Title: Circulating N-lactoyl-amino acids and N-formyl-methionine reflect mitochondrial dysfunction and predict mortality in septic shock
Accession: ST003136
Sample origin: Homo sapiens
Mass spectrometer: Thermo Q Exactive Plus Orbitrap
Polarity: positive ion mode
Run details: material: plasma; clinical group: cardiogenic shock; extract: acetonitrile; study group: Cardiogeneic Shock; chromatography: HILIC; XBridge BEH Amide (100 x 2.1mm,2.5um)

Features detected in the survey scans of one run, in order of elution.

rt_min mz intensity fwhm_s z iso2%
2.08 411.329 5.5e4 13 - -
2.08 167.118 4.7e4 12 - -
2.08 598.316 4.7e4 11 - -
2.08 224.128 3.8e4 9 - -
2.08 200.128 3.7e4 19 - -
2.10 114.986 2.9e5 6 - -
2.10 357.278 1.7e5 18 1 -
2.10 79.021 6.6e4 12 - -
2.10 250.093 5.5e4 13 - -
2.10 850.781 5.2e4 20 - -
2.10 159.113 5.0e4 36 - -
2.10 126.066 4.6e4 13 - -
2.10 200.145 4.5e4 14 - -
2.10 256.263 3.6e4 64 - -
2.12 496.410 8.3e4 31 - -
2.12 173.128 7.0e4 13 - -
2.12 230.140 6.4e4 82 - -
2.12 438.297 5.3e4 26 - -
2.12 109.076 4.1e4 19 - -
2.14 316.190 7.5e5 21 1 -
2.14 104.107 4.5e5 28 - -
2.14 72.081 2.7e5 49 - -
2.14 410.326 2.6e5 14 - -
2.14 496.388 2.3e5 25 1 -
2.14 478.329 1.9e5 16 - -
2.14 520.372 1.5e5 20 - -
2.14 603.746 1.5e5 9 - -
2.14 510.393 1.4e5 24 - -
2.14 75.055 1.3e5 26 - -
2.14 411.838 1.2e5 12 - -
2.14 251.175 1.1e5 14 - -
2.14 407.842 1.0e5 13 - -
2.14 227.183 8.9e4 20 - -
2.14 132.013 7.4e4 11 - -
2.14 215.935 6.5e4 9 - -
2.14 245.194 6.2e4 21 - -
2.14 603.534 6.1e4 8 - -
2.14 134.011 5.8e4 11 - -
2.14 140.871 5.2e4 13 - -
2.14 142.869 4.2e4 13 - -
2.14 564.358 4.1e4 15 - -
2.14 800.671 3.7e4 7 - -
2.14 594.484 3.3e4 12 - -
2.14 344.269 3.3e4 11 - -
2.16 310.889 4.4e5 13 - -
2.16 116.984 3.6e5 12 - -
2.16 92.037 1.0e5 55 - -
2.16 126.055 4.3e4 30 - -
2.16 243.134 4.3e4 27 - -
2.18 508.376 5.6e5 25 1 -
2.18 130.159 5.0e5 6 1 -
2.18 114.986 3.7e5 7 - -
2.18 506.793 3.0e5 13 - -
2.18 508.791 2.9e5 13 - -
2.18 508.340 2.4e5 22 - -
2.18 409.840 1.8e5 11 - -
2.18 504.795 1.8e5 9 - -
2.18 289.199 1.7e5 15 - -
2.18 308.892 1.6e5 12 - -
2.18 314.885 1.4e5 12 - -
2.18 552.402 1.2e5 9 - -
2.18 213.937 1.2e5 9 - -
2.18 607.740 1.2e5 12 - -
2.18 496.708 9.7e4 25 - -
2.18 135.047 7.6e4 7 - -
2.18 538.386 7.0e4 26 - -
2.18 495.981 5.6e4 25 - -
2.18 198.112 5.1e4 18 - -
2.18 880.589 4.8e4 7 - -
2.18 412.305 4.8e4 28 - -
2.18 140.070 4.8e4 17 - -
2.18 138.066 4.6e4 25 - -
2.18 512.787 4.4e4 11 - -
2.18 601.747 4.3e4 9 - -
2.18 130.586 3.9e4 25 - -
2.18 225.123 3.8e4 12 - -
2.20 480.344 7.4e5 25 1 -
2.20 312.887 4.4e5 13 - -
2.20 344.279 4.0e5 25 - -
2.20 570.356 3.9e5 26 - -
2.20 86.096 3.1e5 19 - -
2.20 104.071 2.8e5 12 - -
2.20 356.279 2.2e5 26 - -
2.20 550.386 2.1e5 26 1 -
2.20 574.317 2.0e5 20 - -
2.20 213.123 1.7e5 14 - -
2.20 124.083 1.6e5 27 - -
2.20 605.743 1.5e5 12 - -
2.20 510.788 1.5e5 11 - -
2.20 572.370 1.5e5 9 - -
2.20 227.139 1.3e5 16 - -
2.20 479.332 1.1e5 16 - -
2.20 126.895 1.1e5 14 - -
2.20 194.103 9.3e4 8 - -
2.20 412.177 8.1e4 11 - -
2.20 123.047 5.6e4 11 - -
2.20 211.939 5.5e4 8 - -
2.20 369.351 5.3e4 12 - -
2.20 492.308 5.0e4 25 - -
2.20 124.334 4.8e4 26 - -
2.20 211.107 4.6e4 30 - -
2.20 181.170 4.5e4 16 - -
2.20 564.436 4.0e4 6 - -
2.20 166.026 3.8e4 14 - -
2.20 222.112 3.7e4 8 - -
2.20 414.321 3.3e4 8 - -
2.22 410.180 6.3e4 8 - -
2.22 226.107 6.2e4 42 - -
2.22 609.740 4.9e4 11 - -
2.22 529.312 4.6e4 18 - -
2.22 329.005 4.5e4 25 - -
2.22 71.073 3.2e4 14 - -
2.24 288.195 7.1e5 15 - -
2.24 167.073 4.9e4 11 - -
2.24 199.037 4.7e4 16 - -
2.24 197.039 3.6e4 15 - -
2.24 220.060 3.3e4 14 - -
2.26 130.159 5.2e5 5 1 -
2.26 340.248 1.6e5 24 - -
2.26 496.399 1.3e5 22 - -
2.26 333.144 1.2e5 22 - -
2.26 128.070 8.1e4 23 - -
2.26 502.329 7.3e4 36 - -
2.26 536.371 7.2e4 25 - -
2.26 815.691 6.8e4 24 - -
2.26 462.201 5.8e4 25 - -
2.26 354.126 4.8e4 22 - -
2.26 166.062 4.1e4 13 - -
2.26 185.103 3.9e4 13 - -
2.28 547.358 5.3e5 31 - -
2.28 136.039 5.0e5 5 1 -
2.28 118.086 4.8e5 7 - -
2.28 511.358 3.4e5 26 1 -
2.28 483.327 3.0e5 25 1 -
2.28 548.370 1.5e5 27 1 -
2.28 658.286 8.4e4 24 1 -
2.28 495.973 8.0e4 21 - -
2.28 509.343 7.3e4 25 - -
2.28 154.063 6.6e4 13 - -
2.28 511.393 5.6e4 15 - -
2.28 164.074 5.2e4 11 - -
2.28 159.091 4.5e4 14 - -
2.28 71.072 4.0e4 24 - -
2.28 279.101 3.6e4 12 - -
2.28 317.149 3.4e4 23 - -
2.30 495.327 8.7e5 26 - -
2.30 469.312 4.6e5 25 1 -
2.30 169.097 3.5e5 18 1 -
2.30 88.076 3.4e5 7 - -
2.30 352.165 9.0e4 35 - -
2.30 141.066 5.3e4 41 - -
2.30 541.368 5.0e4 24 - -
2.30 217.107 4.9e4 38 - -
2.30 273.198 4.9e4 15 - -
2.30 127.050 4.6e4 24 - -
2.30 131.090 4.4e4 32 - -
2.30 103.095 3.4e4 19 - -
2.30 180.102 3.1e4 17 - -
2.31 338.141 4.3e5 16 1 -
2.31 177.066 3.2e5 14 - -
2.31 416.316 2.2e5 18 - -
2.31 528.308 9.2e4 27 - -
2.31 123.092 6.6e4 16 - -
2.31 113.071 6.4e4 25 - -
2.31 504.344 5.7e4 24 - -
2.31 141.102 5.2e4 15 - -
2.31 575.320 5.0e4 26 - -
2.31 312.116 4.9e4 14 - -
2.31 230.175 3.3e4 18 - -
2.33 136.039 7.8e5 8 1 -
2.33 154.050 4.3e5 12 - -
2.33 212.164 5.5e4 19 - -
2.33 135.080 5.5e4 49 - -
2.33 176.070 3.5e4 11 - -
2.33 224.066 3.3e4 12 - -
2.35 542.322 7.9e5 19 1 -
2.35 496.310 6.3e5 28 1 -
2.35 328.248 3.9e5 29 1 -
2.35 151.061 1.0e5 11 - -
2.35 989.655 6.1e4 11 1 -
2.35 279.170 5.9e4 19 - -
2.35 251.127 5.6e4 18 - -
2.35 623.320 5.5e4 12 - -
2.35 392.287 4.7e4 18 - -
2.35 975.637 4.6e4 11 - -
2.35 625.318 4.5e4 8 - -
2.35 973.623 4.0e4 11 - -
2.35 353.149 3.9e4 9 - -
2.35 199.001 3.9e4 17 - -
2.35 110.184 3.4e4 6 - -
2.37 554.392 9.1e5 11 1 5
2.37 502.292 8.9e5 25 1 -
2.37 454.292 6.9e5 25 1 -
2.37 482.360 6.8e5 26 - -
2.37 130.086 5.7e5 14 - -
2.37 534.295 4.2e5 16 1 -
2.37 268.190 4.1e5 17 1 -
2.37 324.126 3.7e5 17 1 -
2.37 526.292 3.6e5 25 1 -
2.37 160.097 3.5e5 12 - -
